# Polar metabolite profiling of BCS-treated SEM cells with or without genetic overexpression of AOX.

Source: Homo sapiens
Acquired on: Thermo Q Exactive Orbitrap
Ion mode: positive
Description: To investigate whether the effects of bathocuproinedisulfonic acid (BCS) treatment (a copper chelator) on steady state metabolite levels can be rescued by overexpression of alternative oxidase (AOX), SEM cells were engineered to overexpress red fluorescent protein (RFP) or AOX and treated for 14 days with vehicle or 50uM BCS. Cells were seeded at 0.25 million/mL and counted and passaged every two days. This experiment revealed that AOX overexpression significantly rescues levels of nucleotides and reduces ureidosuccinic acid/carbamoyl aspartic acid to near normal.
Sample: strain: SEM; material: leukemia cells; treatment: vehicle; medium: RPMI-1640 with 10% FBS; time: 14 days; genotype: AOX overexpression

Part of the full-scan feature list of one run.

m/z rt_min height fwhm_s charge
226.936 18.29 8.3e4 15 -
261.242 18.29 6.0e4 48 -
247.166 18.29 5.8e4 24 -
398.870 18.29 5.2e4 6 -
125.096 18.29 4.9e4 104 -
144.138 18.32 8.6e4 110 -
314.146 18.32 6.5e4 103 -
150.127 18.32 4.8e4 57 -
219.174 18.32 4.5e4 104 -
820.725 18.32 4.3e4 8 -
89.107 18.32 4.2e4 103 -
87.044 18.32 3.8e4 104 -
140.971 18.34 2.6e5 19 -
146.980 18.34 1.5e5 94 -
186.944 18.34 1.1e5 22 -
421.333 18.34 8.3e4 106 -
125.071 18.34 7.8e4 107 -
98.984 18.34 7.0e4 107 -
177.054 18.34 6.5e4 107 -
80.049 18.34 6.1e4 106 -
130.086 18.34 5.9e4 101 -
186.196 18.34 5.9e4 104 -
684.195 18.34 5.7e4 48 -
116.107 18.34 5.5e4 109 -
167.033 18.34 5.5e4 103 -
118.122 18.34 4.7e4 106 -
158.117 18.34 4.5e4 104 -
414.848 18.34 4.1e4 6 -
218.110 18.37 1.1e5 106 -
155.106 18.37 8.9e4 110 -
692.777 18.37 7.5e4 8 -
202.180 18.37 7.4e4 104 -
124.087 18.37 5.7e4 109 -
91.054 18.37 5.4e4 100 -
685.195 18.37 4.9e4 43 1
279.179 18.37 4.2e4 106 -
277.200 18.37 3.9e4 103 -
212.164 18.37 3.4e4 23 -
568.780 18.39 2.6e5 11 -
502.811 18.39 2.6e5 11 -
